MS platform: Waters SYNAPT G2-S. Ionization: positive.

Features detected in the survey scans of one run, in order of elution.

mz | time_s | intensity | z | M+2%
333.300 | 525 | 5.3e2 | - | -
847.408 | 525 | 4.8e2 | - | -
242.247 | 525 | 3.9e2 | - | -
662.445 | 525 | 3.6e2 | - | -
577.367 | 525 | 3.6e2 | - | -
451.362 | 526 | 5.4e3 | - | -
495.388 | 526 | 2.0e3 | - | -
737.260 | 526 | 1.2e3 | 1 | 23
383.363 | 526 | 9.9e2 | - | -
444.403 | 526 | 9.3e2 | - | -
547.356 | 526 | 9.2e2 | - | -
669.503 | 526 | 6.4e2 | - | -
283.175 | 526 | 4.8e2 | - | -
297.240 | 527 | 6.1e3 | 1 | -
424.362 | 527 | 5.4e3 | - | -
341.266 | 527 | 5.1e3 | - | -
151.097 | 527 | 3.1e3 | - | -
357.240 | 527 | 2.7e3 | - | -
195.123 | 527 | 1.8e3 | - | -
133.086 | 527 | 1.5e3 | - | -
401.266 | 527 | 1.4e3 | - | -
177.113 | 527 | 8.7e2 | - | -
732.514 | 527 | 6.3e2 | - | -
574.393 | 527 | 5.6e2 | - | -
239.149 | 527 | 5.6e2 | - | -
536.388 | 527 | 4.0e2 | - | -
395.167 | 527 | 3.7e2 | - | -
702.536 | 528 | 1.1e3 | - | -
530.367 | 528 | 7.5e2 | - | -
357.210 | 528 | 5.2e2 | - | -
509.405 | 528 | 3.8e2 | - | -
374.303 | 529 | 4.9e2 | - | -
577.336 | 529 | 3.8e2 | - | -
300.290 | 530 | 2.0e3 | - | -
336.250 | 530 | 1.7e3 | - | -
614.483 | 530 | 1.6e3 | - | -
486.342 | 530 | 8.1e2 | - | -
550.416 | 530 | 3.9e2 | - | -
367.245 | 531 | 1.4e3 | - | -
241.068 | 531 | 5.9e2 | - | -
383.218 | 531 | 4.9e2 | - | -
886.614 | 531 | 4.2e2 | - | -
442.317 | 532 | 6.9e2 | - | -
427.246 | 534 | 1.3e3 | - | -
754.530 | 534 | 1.3e3 | - | -
443.221 | 534 | 1.0e3 | - | -
710.504 | 534 | 8.8e2 | - | -
730.562 | 534 | 8.6e2 | - | -
626.659 | 534 | 8.4e2 | 1 | -
798.557 | 534 | 8.1e2 | - | -
263.237 | 534 | 7.9e2 | - | -
663.451 | 534 | 3.5e2 | - | -
313.273 | 535 | 6.4e2 | - | -
355.152 | 535 | 4.2e2 | - | -
812.560 | 535 | 4.1e2 | - | -
311.255 | 536 | 7.1e3 | 1 | -
724.518 | 536 | 1.1e3 | 1 | -
666.479 | 536 | 1.0e3 | - | -
731.571 | 536 | 8.5e2 | - | -
768.543 | 536 | 7.8e2 | - | -
133.064 | 536 | 6.7e2 | - | -
537.352 | 536 | 6.1e2 | - | -
856.594 | 536 | 3.4e2 | - | -
510.391 | 537 | 2.3e3 | 1 | -
680.492 | 537 | 1.3e3 | - | -
812.574 | 537 | 7.3e2 | 1 | -
733.512 | 537 | 5.4e2 | - | -
236.166 | 537 | 4.6e2 | - | -
371.126 | 537 | 4.3e2 | - | -
584.484 | 537 | 4.0e2 | - | -
746.560 | 538 | 2.3e3 | 1 | 8
790.587 | 538 | 1.2e3 | 1 | -
636.466 | 538 | 9.7e2 | 1 | -
592.443 | 538 | 5.3e2 | - | -
702.533 | 539 | 3.6e3 | 1 | -
645.466 | 539 | 5.5e2 | - | -
517.337 | 539 | 5.3e2 | - | -
658.509 | 540 | 3.8e3 | 1 | -
909.706 | 540 | 9.6e2 | 1 | -
443.217 | 540 | 8.8e2 | - | -
864.683 | 540 | 8.6e2 | - | -
566.391 | 540 | 5.6e2 | - | -
512.383 | 540 | 5.3e2 | - | -
533.315 | 540 | 3.8e2 | - | -
268.262 | 540 | 3.4e2 | - | -
570.457 | 541 | 5.6e3 | 1 | -
614.483 | 541 | 4.6e3 | 1 | -
256.264 | 541 | 4.2e3 | - | -
397.379 | 541 | 2.0e3 | 1 | -
578.437 | 541 | 6.8e2 | - | -
510.397 | 541 | 5.4e2 | - | -
308.208 | 541 | 4.8e2 | - | -
843.684 | 541 | 4.0e2 | - | -
694.546 | 541 | 3.8e2 | - | -
526.431 | 542 | 7.8e3 | 1 | -
340.394 | 542 | 1.8e3 | 1 | -
509.406 | 542 | 8.3e2 | - | -
638.386 | 542 | 6.6e2 | - | -
626.654 | 542 | 6.5e2 | - | -
809.611 | 542 | 4.4e2 | - | -
107.071 | 542 | 4.2e2 | - | -
642.479 | 542 | 3.4e2 | - | -
421.352 | 543 | 8.3e3 | 1 | -
482.404 | 543 | 6.8e3 | 1 | -
438.379 | 543 | 5.7e3 | - | -
896.462 | 543 | 3.9e3 | - | -
311.255 | 543 | 3.1e3 | - | -
337.234 | 543 | 2.7e3 | - | -
465.378 | 543 | 2.6e3 | - | -
333.300 | 543 | 2.3e3 | - | -
355.283 | 543 | 2.2e3 | 1 | -
171.138 | 543 | 2.1e3 | - | -
151.097 | 543 | 1.7e3 | - | -
195.123 | 543 | 1.3e3 | - | -
371.256 | 543 | 1.2e3 | - | -
459.308 | 543 | 1.2e3 | - | -
443.333 | 543 | 7.9e2 | - | -
394.352 | 543 | 6.5e2 | - | -
415.281 | 543 | 5.7e2 | - | -
561.360 | 543 | 4.0e2 | - | -
103.956 | 543 | 3.4e2 | - | -
720.300 | 544 | 1.0e3 | - | -
437.288 | 544 | 6.4e2 | - | -
591.217 | 544 | 6.2e2 | - | -
823.316 | 544 | 5.6e2 | - | -
453.262 | 544 | 5.2e2 | - | -
782.594 | 544 | 4.3e2 | - | -
554.428 | 544 | 3.9e2 | - | -
727.544 | 544 | 3.4e2 | - | -
788.609 | 545 | 1.6e3 | 1 | -
480.328 | 545 | 9.6e2 | - | -
489.287 | 545 | 7.7e2 | - | -
577.341 | 545 | 3.7e2 | - | -
777.540 | 545 | 3.4e2 | - | -
279.093 | 546 | 2.0e3 | - | -
282.279 | 546 | 1.2e3 | - | -
386.399 | 546 | 8.2e2 | - | -
399.180 | 546 | 5.9e2 | - | -
703.544 | 546 | 4.5e2 | - | -
251.046 | 546 | 4.4e2 | - | -
638.397 | 546 | 4.0e2 | - | -
313.185 | 546 | 3.7e2 | - | -
732.544 | 546 | 3.5e2 | - | -
443.205 | 547 | 5.6e3 | - | -
459.178 | 547 | 4.2e3 | - | -
503.204 | 547 | 3.8e3 | - | -
363.310 | 547 | 3.4e3 | 1 | -
487.231 | 547 | 2.9e3 | - | -
319.284 | 547 | 2.3e3 | - | -
357.240 | 547 | 1.3e3 | - | -
531.255 | 547 | 1.3e3 | - | -
401.266 | 547 | 1.3e3 | - | -
594.412 | 547 | 1.2e3 | - | -
544.457 | 547 | 1.2e3 | 1 | -
415.153 | 547 | 1.1e3 | - | -
691.510 | 547 | 1.0e3 | - | -
385.292 | 547 | 1.0e3 | - | -
341.266 | 547 | 9.6e2 | - | -
395.206 | 547 | 9.4e2 | 1 | -
327.252 | 547 | 9.4e2 | - | -
380.336 | 547 | 9.0e2 | - | -
535.250 | 547 | 9.0e2 | - | -
325.211 | 547 | 8.7e2 | - | -
236.168 | 547 | 8.2e2 | - | -
421.223 | 547 | 7.8e2 | - | -
818.359 | 547 | 7.6e2 | - | -
495.351 | 547 | 7.1e2 | - | -
707.482 | 547 | 6.8e2 | - | -
882.686 | 547 | 6.7e2 | - | -
357.147 | 547 | 6.6e2 | - | -
484.253 | 547 | 6.5e2 | - | -
796.738 | 547 | 6.3e2 | - | -
820.562 | 547 | 4.5e2 | - | -
792.592 | 547 | 4.3e2 | - | -
335.168 | 547 | 4.2e2 | - | -
399.248 | 547 | 4.1e2 | - | -
451.326 | 547 | 3.8e2 | - | -
705.541 | 547 | 3.6e2 | - | -
526.395 | 547 | 3.5e2 | - | -
686.557 | 547 | 3.4e2 | - | -
411.394 | 548 | 1.0e3 | - | -
376.318 | 548 | 9.4e2 | - | -
838.660 | 548 | 9.4e2 | 1 | -
644.493 | 548 | 8.5e2 | - | -
373.121 | 548 | 6.8e2 | - | -
733.508 | 548 | 4.9e2 | - | -
337.105 | 548 | 4.7e2 | - | -
199.181 | 548 | 4.5e2 | - | -
215.126 | 548 | 4.1e2 | - | -
592.220 | 548 | 4.1e2 | - | -
389.094 | 548 | 3.8e2 | - | -
451.298 | 548 | 3.6e2 | - | -
467.279 | 548 | 3.5e2 | - | -
600.468 | 550 | 2.0e3 | 1 | -
908.701 | 550 | 1.4e3 | 1 | 21
357.211 | 550 | 1.1e3 | - | -
429.318 | 550 | 9.3e2 | - | -
499.370 | 550 | 8.0e2 | - | -
522.386 | 550 | 5.7e2 | - | -
575.243 | 550 | 5.1e2 | - | -
